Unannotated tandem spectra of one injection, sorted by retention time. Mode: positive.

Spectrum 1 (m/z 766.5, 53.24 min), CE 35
DOMINANT, above 50% of base peak | 587.6
MAJOR, 15-50% | 569.5, 731.2
MINOR, 4-15% | 309.5, 332.1, 373.4, 467.5, 485.3, 654.2, 748.6
TRACE, below 4% | 301.2, 500.7, 560.2, 637.3, 718.5

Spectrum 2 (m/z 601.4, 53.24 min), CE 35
DOMINANT, above 50% of base peak | 508.5, 509.4, 582.3, 583.4
MAJOR, 15-50% | 221.1, 222.2, 223.3, 420.3, 545.3, 565.4
MINOR, 4-15% | 181.3, 207.1, 209.3, 224.3, 237.3, 251.4, 273.2, 286.2, 300.3, 301.4, 360.5, 365.3, 375.2, 377.3, 378.2, 379.3, 388.4, 391.2, 392.3, 419.3, 421.2, 432.3, 433.4, 491.4, 507.5, 564.4

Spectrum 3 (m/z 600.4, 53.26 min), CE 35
DOMINANT, above 50% of base peak | 508.4, 582.3
MAJOR, 15-50% | 221.2, 222.3, 420.4, 507.4, 544.3
MINOR, 4-15% | 195.3, 197.2, 203.3, 209.3, 210.2, 220.6, 223.3, 238.5, 247.4, 264.3, 274.2, 282.2, 287.3, 299.4, 300.3, 312.4, 365.4, 366.2, 377.1, 387.2, 388.4, 391.3, 392.3, 419.2, 442.3, 490.5, 526.4, 542.0, 564.3

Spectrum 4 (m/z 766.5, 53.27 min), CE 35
DOMINANT, above 50% of base peak | 587.4
MAJOR, 15-50% | 569.4
MINOR, 4-15% | 391.3, 394.6, 407.4, 444.6, 447.7, 512.8, 514.6, 551.4, 553.4, 636.3, 637.5, 716.4, 731.3
TRACE, below 4% | 277.5, 309.2, 335.3, 402.3, 430.2, 531.9, 615.9, 738.8, 751.3

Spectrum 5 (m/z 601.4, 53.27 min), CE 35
DOMINANT, above 50% of base peak | 509.3, 583.4
MAJOR, 15-50% | 221.2, 508.3, 582.6
MINOR, 4-15% | 207.3, 209.2, 222.3, 223.3, 249.3, 251.2, 277.3, 288.4, 289.2, 291.3, 300.2, 301.3, 313.1, 376.3, 377.3, 378.3, 379.3, 388.3, 389.2, 391.1, 392.3, 393.3, 419.4, 420.3, 421.5, 427.0, 433.3, 443.6, 545.4, 564.7, 565.4

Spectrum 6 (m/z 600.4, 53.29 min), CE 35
DOMINANT, above 50% of base peak | 508.3, 582.3
MAJOR, 15-50% | 221.2, 222.3, 420.3, 507.3, 581.4
MINOR, 4-15% | 197.3, 203.3, 207.3, 209.3, 210.3, 223.3, 225.2, 233.3, 247.2, 251.3, 282.1, 299.4, 319.4, 365.3, 366.3, 377.3, 378.3, 387.3, 388.2, 391.3, 392.3, 414.3, 419.3, 432.4, 444.2, 494.4, 543.4, 544.3, 564.4

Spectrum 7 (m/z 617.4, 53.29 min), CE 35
DOMINANT, above 50% of base peak | 599.4
MAJOR, 15-50% | 221.1, 524.4, 525.3, 598.2
MINOR, 4-15% | 197.1, 203.1, 209.3, 222.2, 223.3, 233.3, 271.3, 272.3, 285.5, 286.3, 287.3, 288.3, 299.2, 313.3, 377.5, 390.3, 391.4, 431.3, 507.4, 523.5, 559.3, 580.4, 581.4
TRACE, below 4% | 189.1, 195.3, 225.2, 247.3, 298.1, 325.1, 379.2, 425.2

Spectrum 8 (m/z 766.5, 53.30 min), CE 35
DOMINANT, above 50% of base peak | 587.5
MINOR, 4-15% | 297.6, 309.0, 335.2, 363.3, 427.4, 469.3, 477.4, 495.2, 506.0, 514.2, 520.2, 569.4, 595.5, 626.5, 669.8, 723.5, 731.5, 748.8
TRACE, below 4% | 317.1, 554.1, 627.7, 669.1, 675.5, 749.6

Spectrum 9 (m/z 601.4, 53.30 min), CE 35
DOMINANT, above 50% of base peak | 509.2, 583.5
MAJOR, 15-50% | 221.2, 222.1, 508.2
MINOR, 4-15% | 183.3, 209.3, 223.1, 224.2, 251.3, 252.3, 274.3, 287.3, 300.3, 313.4, 365.2, 366.1, 379.4, 388.4, 391.4, 392.2, 393.3, 419.5, 420.4, 421.4, 432.5, 433.4, 442.3, 443.3, 491.3, 495.3, 507.5, 527.5, 545.3, 565.3, 582.6

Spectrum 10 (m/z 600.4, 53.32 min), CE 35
DOMINANT, above 50% of base peak | 221.2, 507.2, 508.4, 581.4, 582.4
MAJOR, 15-50% | 299.2, 377.2, 391.2, 419.3, 420.4, 543.3
MINOR, 4-15% | 195.3, 203.2, 207.2, 209.3, 222.2, 223.2, 233.2, 235.3, 237.3, 247.2, 249.2, 275.4, 281.2, 287.2, 300.2, 365.2, 366.2, 387.3, 392.3, 416.3, 432.3, 542.4, 544.2, 563.4, 564.4

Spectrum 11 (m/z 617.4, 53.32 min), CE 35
DOMINANT, above 50% of base peak | 599.4
MAJOR, 15-50% | 221.1, 286.4, 299.1, 524.3, 525.4, 598.5
MINOR, 4-15% | 191.3, 203.2, 209.3, 211.3, 222.3, 225.3, 233.3, 239.6, 248.2, 251.1, 277.3, 287.4, 297.3, 300.2, 313.4, 364.4, 365.3, 378.4, 379.2, 391.3, 401.3, 409.3, 431.3, 523.2, 538.3, 543.2, 559.3, 580.4, 581.3

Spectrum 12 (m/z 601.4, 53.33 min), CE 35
DOMINANT, above 50% of base peak | 509.4, 583.4
MAJOR, 15-50% | 221.0, 222.2, 223.2, 393.4, 508.5, 565.3
MINOR, 4-15% | 208.3, 209.2, 234.8, 237.3, 261.2, 265.2, 299.3, 300.4, 301.2, 352.4, 353.3, 377.4, 378.3, 379.3, 389.4, 392.3, 415.1, 419.3, 420.2, 421.4, 432.3, 442.3, 491.3, 507.7, 520.9, 527.4, 545.3, 582.2

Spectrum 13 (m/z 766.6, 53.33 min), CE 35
DOMINANT, above 50% of base peak | 587.4
MAJOR, 15-50% | 569.4
MINOR, 4-15% | 291.3, 309.4, 335.4, 340.7, 359.6, 446.2, 471.7, 497.1, 502.4, 503.6, 560.3, 602.0, 641.3, 656.1, 710.8, 731.1, 749.1
TRACE, below 4% | 311.1, 457.3, 468.2, 469.4, 567.0, 588.0, 721.6

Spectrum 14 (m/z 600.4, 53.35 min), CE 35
DOMINANT, above 50% of base peak | 508.3, 582.3
MAJOR, 15-50% | 221.2, 222.3, 391.5, 507.3
MINOR, 4-15% | 203.3, 208.4, 209.2, 210.3, 211.3, 233.2, 234.3, 237.4, 248.4, 261.2, 274.2, 282.2, 285.1, 287.4, 297.4, 352.3, 360.3, 365.0, 374.4, 377.7, 388.2, 402.3, 419.4, 420.3, 432.3, 441.6, 526.3, 542.4, 544.5, 581.3

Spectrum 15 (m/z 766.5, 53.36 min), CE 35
DOMINANT, above 50% of base peak | 587.6
MAJOR, 15-50% | 309.2
MINOR, 4-15% | 227.2, 261.2, 469.3, 471.7, 502.3, 513.3, 535.1, 544.1, 563.2, 568.3, 569.5, 602.5, 654.0, 703.4, 731.2, 749.3
TRACE, below 4% | 241.2, 289.5, 337.4, 353.1, 503.4, 722.6

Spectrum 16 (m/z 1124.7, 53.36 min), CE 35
DOMINANT, above 50% of base peak | 1066.6
MAJOR, 15-50% | 1106.6
MINOR, 4-15% | 995.6, 1065.8, 1096.6
TRACE, below 4% | 1038.5

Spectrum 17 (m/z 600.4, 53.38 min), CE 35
DOMINANT, above 50% of base peak | 507.4, 508.4, 582.4
MAJOR, 15-50% | 221.1, 222.2, 392.3, 419.3, 581.3
MINOR, 4-15% | 181.3, 195.2, 207.1, 208.2, 209.2, 210.2, 223.2, 233.1, 235.3, 237.3, 247.2, 249.3, 274.2, 275.2, 299.3, 300.3, 365.3, 366.3, 378.3, 387.3, 391.5, 420.2, 431.6, 432.3, 442.3, 520.2, 544.2, 564.5

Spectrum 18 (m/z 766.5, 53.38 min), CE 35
DOMINANT, above 50% of base peak | 587.5
MINOR, 4-15% | 307.5, 309.3, 317.3, 335.1, 389.2, 443.2, 452.4, 469.2, 513.5, 532.9, 558.5, 569.3, 748.5
TRACE, below 4% | 349.1, 393.2, 497.6, 553.3, 651.5, 723.8, 739.0

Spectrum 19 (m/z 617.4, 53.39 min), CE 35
DOMINANT, above 50% of base peak | 599.4
MAJOR, 15-50% | 221.2, 286.2, 287.2, 525.4, 581.4, 598.8
MINOR, 4-15% | 197.4, 209.1, 222.4, 230.9, 233.2, 285.3, 298.2, 356.2, 368.3, 375.2, 379.4, 391.3, 405.0, 405.6, 431.5, 441.3, 524.6, 527.5, 537.3
TRACE, below 4% | 213.4, 219.3, 259.1, 273.4, 327.9, 418.5, 435.5, 498.4, 559.4, 563.3

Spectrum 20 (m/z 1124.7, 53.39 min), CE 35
DOMINANT, above 50% of base peak | 1066.6
MAJOR, 15-50% | 1106.6
MINOR, 4-15% | 995.6, 1038.7, 1065.8
TRACE, below 4% | 1096.6

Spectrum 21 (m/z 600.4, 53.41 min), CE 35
DOMINANT, above 50% of base peak | 508.4, 582.3
MAJOR, 15-50% | 221.1, 222.2, 507.4
MINOR, 4-15% | 195.3, 207.2, 209.2, 223.3, 233.2, 237.3, 247.2, 275.4, 282.4, 286.2, 287.2, 299.1, 300.1, 311.2, 352.4, 365.3, 366.3, 374.1, 378.3, 387.4, 388.4, 391.4, 392.3, 419.3, 420.3, 432.3, 442.5, 490.2, 544.3, 564.4, 581.5

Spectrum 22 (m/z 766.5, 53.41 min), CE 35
DOMINANT, above 50% of base peak | 587.3
MAJOR, 15-50% | 748.5
MINOR, 4-15% | 259.1, 309.3, 334.9, 369.7, 441.0, 449.6, 461.1, 463.1, 496.8, 503.0, 507.3, 525.5, 553.1, 569.6, 587.9, 601.6, 609.6, 631.5, 654.4, 668.2, 713.6, 738.4
TRACE, below 4% | 465.7, 477.4, 482.5, 555.5

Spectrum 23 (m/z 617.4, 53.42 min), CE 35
DOMINANT, above 50% of base peak | 599.4
MAJOR, 15-50% | 221.2, 525.4, 581.2
MINOR, 4-15% | 203.2, 206.2, 207.3, 209.2, 234.2, 247.4, 257.4, 286.3, 287.4, 289.3, 296.7, 297.7, 299.2, 312.5, 313.2, 354.2, 361.4, 377.3, 391.2, 415.2, 431.4, 506.0, 519.6, 524.2, 537.2, 557.4, 559.5
TRACE, below 4% | 225.2, 236.9, 271.2, 324.5, 364.4

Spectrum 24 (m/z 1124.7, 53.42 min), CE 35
DOMINANT, above 50% of base peak | 1066.7
MAJOR, 15-50% | 1066.0, 1106.6
MINOR, 4-15% | 995.6, 1038.7
TRACE, below 4% | 864.6

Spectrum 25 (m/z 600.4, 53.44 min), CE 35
DOMINANT, above 50% of base peak | 507.3, 508.4, 581.4, 582.3
MAJOR, 15-50% | 221.1, 222.2, 391.3, 419.3
MINOR, 4-15% | 181.3, 203.2, 207.2, 208.1, 209.2, 223.3, 233.3, 235.3, 247.2, 287.3, 288.3, 299.2, 300.3, 311.4, 313.3, 359.2, 364.3, 365.2, 377.3, 378.2, 387.3, 392.2, 420.3, 431.3, 432.2, 544.3, 563.3, 564.3

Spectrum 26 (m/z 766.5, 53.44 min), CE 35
DOMINANT, above 50% of base peak | 587.5
MAJOR, 15-50% | 444.4, 451.5, 569.4, 585.2
MINOR, 4-15% | 258.4, 318.6, 335.1, 337.2, 375.5, 379.1, 385.5, 445.3, 463.2, 477.4, 483.2, 495.5, 507.3, 515.2, 517.0, 553.2, 586.5, 602.1, 623.7, 625.5, 626.8, 685.2, 691.6, 717.2, 720.1, 723.6, 749.4, 750.1, 760.4, 764.3
TRACE, below 4% | 513.7

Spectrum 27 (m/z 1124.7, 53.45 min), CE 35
DOMINANT, above 50% of base peak | 1066.5
MAJOR, 15-50% | 1106.6
MINOR, 4-15% | 995.6
TRACE, below 4% | 1038.6, 1096.7

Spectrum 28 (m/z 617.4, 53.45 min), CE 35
DOMINANT, above 50% of base peak | 599.4
MAJOR, 15-50% | 221.3, 286.2, 525.4
MINOR, 4-15% | 185.3, 197.3, 222.3, 223.4, 233.3, 247.4, 263.3, 269.3, 287.2, 288.4, 289.3, 303.4, 307.4, 311.3, 313.3, 314.7, 361.5, 377.1, 378.6, 391.4, 393.3, 401.7, 405.3, 425.7, 431.1, 467.4, 507.4, 524.4, 543.3, 557.1, 581.4
TRACE, below 4% | 319.2

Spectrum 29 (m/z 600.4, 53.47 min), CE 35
DOMINANT, above 50% of base peak | 508.4, 582.4
MAJOR, 15-50% | 221.2, 507.4, 581.2
MINOR, 4-15% | 181.3, 209.2, 211.2, 222.2, 223.3, 233.1, 247.2, 251.3, 261.3, 274.3, 281.2, 282.3, 287.3, 299.2, 352.2, 365.3, 366.4, 377.3, 378.3, 387.3, 388.3, 391.2, 392.3, 419.3, 432.3, 442.2, 520.5, 526.3, 544.4, 563.3, 564.4

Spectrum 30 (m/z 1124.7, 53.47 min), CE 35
DOMINANT, above 50% of base peak | 1066.6
MAJOR, 15-50% | 1106.6
MINOR, 4-15% | 995.5, 1038.5
TRACE, below 4% | 1096.6

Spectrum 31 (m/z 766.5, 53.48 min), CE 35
DOMINANT, above 50% of base peak | 587.4
MINOR, 4-15% | 275.3, 337.4, 361.2, 412.3, 444.7, 461.9, 495.5, 496.7, 498.3, 525.5, 546.6, 555.0, 569.4, 591.0, 622.3, 654.6, 664.2, 699.6, 711.6, 722.5, 748.6
TRACE, below 4% | 408.2, 473.1, 487.4, 499.2, 526.1, 584.1, 602.5, 655.5

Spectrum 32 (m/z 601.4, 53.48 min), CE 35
DOMINANT, above 50% of base peak | 508.3, 509.3, 583.4
MAJOR, 15-50% | 221.2, 222.3, 565.3, 582.4
MINOR, 4-15% | 181.4, 197.1, 199.2, 206.2, 207.1, 209.2, 210.2, 223.3, 225.2, 247.2, 249.3, 263.4, 281.3, 287.2, 299.3, 300.2, 301.3, 328.4, 353.3, 365.2, 366.1, 379.2, 392.3, 420.4, 432.0, 443.3, 490.8, 491.5, 521.4

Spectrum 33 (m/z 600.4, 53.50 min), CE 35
DOMINANT, above 50% of base peak | 507.3, 508.3, 581.4, 582.3
MAJOR, 15-50% | 221.2
MINOR, 4-15% | 181.2, 195.2, 197.3, 207.3, 209.3, 222.3, 223.4, 233.3, 247.3, 251.3, 281.2, 285.3, 286.3, 287.4, 299.2, 352.3, 364.4, 365.3, 373.4, 377.2, 378.3, 391.2, 392.3, 419.3, 420.3, 441.3, 442.3, 494.4, 544.5, 563.3, 564.5

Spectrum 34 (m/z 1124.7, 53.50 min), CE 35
DOMINANT, above 50% of base peak | 1066.7
MAJOR, 15-50% | 1066.0, 1106.6
MINOR, 4-15% | 995.7, 1096.6
TRACE, below 4% | 1038.7

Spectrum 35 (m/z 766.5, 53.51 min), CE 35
DOMINANT, above 50% of base peak | 587.4
MAJOR, 15-50% | 333.6, 335.2, 405.2, 452.2, 497.4, 513.4, 626.5, 739.3, 746.6
MINOR, 4-15% | 230.9, 231.5, 315.2, 337.3, 337.9, 359.4, 365.5, 377.3, 394.1, 431.6, 469.3, 470.5, 471.7, 503.3, 517.5, 526.1, 569.4, 583.7, 621.4, 623.5, 666.3, 731.2, 738.4, 747.6, 748.7, 759.3

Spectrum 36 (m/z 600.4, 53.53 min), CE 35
DOMINANT, above 50% of base peak | 508.3, 582.3
MAJOR, 15-50% | 221.2, 507.3, 581.3
MINOR, 4-15% | 203.3, 207.3, 209.3, 222.2, 223.2, 233.2, 235.3, 247.3, 251.2, 261.3, 277.2, 281.3, 286.1, 287.3, 299.2, 300.2, 359.3, 360.3, 364.2, 365.3, 374.3, 377.3, 378.3, 391.2, 392.3, 416.5, 419.4, 442.4, 493.4, 563.3, 564.3

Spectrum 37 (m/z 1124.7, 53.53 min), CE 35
DOMINANT, above 50% of base peak | 1065.6, 1066.6
MAJOR, 15-50% | 1105.7, 1106.7
MINOR, 4-15% | 994.6, 995.6
TRACE, below 4% | 1038.6, 1096.7

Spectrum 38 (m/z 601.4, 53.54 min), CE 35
DOMINANT, above 50% of base peak | 509.3, 583.3
MAJOR, 15-50% | 508.4, 565.4
MINOR, 4-15% | 185.1, 208.3, 209.3, 211.2, 221.3, 222.2, 223.2, 233.2, 234.3, 274.2, 287.2, 290.1, 299.2, 300.3, 303.4, 313.3, 353.2, 361.2, 365.3, 378.4, 379.4, 392.3, 393.3, 419.3, 420.4, 421.4, 442.3, 443.4, 491.5, 507.2, 521.3, 547.3

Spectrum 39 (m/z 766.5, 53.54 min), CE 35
DOMINANT, above 50% of base peak | 587.6, 626.7, 749.4
MAJOR, 15-50% | 280.8, 328.3, 339.5, 351.4, 424.3, 430.6, 445.0, 472.2, 475.4, 488.2, 498.2, 501.2, 502.7, 513.9, 525.2, 583.3, 636.5, 653.3, 722.2, 724.4, 728.6, 730.8, 739.8
MINOR, 4-15% | 255.0, 261.3, 445.7, 470.5, 486.5, 612.5, 623.4, 646.6, 651.1, 654.2

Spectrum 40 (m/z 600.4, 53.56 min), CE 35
DOMINANT, above 50% of base peak | 508.3
MAJOR, 15-50% | 507.2, 582.3
MINOR, 4-15% | 207.2, 208.1, 209.2, 221.3, 222.3, 223.3, 233.3, 281.3, 352.3, 365.3, 378.2, 391.3, 392.2, 490.5, 520.1, 564.5, 581.3
TRACE, below 4% | 220.6, 224.2, 247.3, 259.3, 299.2, 364.3, 418.1, 420.4, 442.3, 494.3, 542.3

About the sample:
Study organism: Spinacia oleracea
Acquired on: LTQ-FT (Thermo Fisher Scientific)
Sample: organism: Spinacia oleracea; tissue: leaf; cultivar: Nihon
Title: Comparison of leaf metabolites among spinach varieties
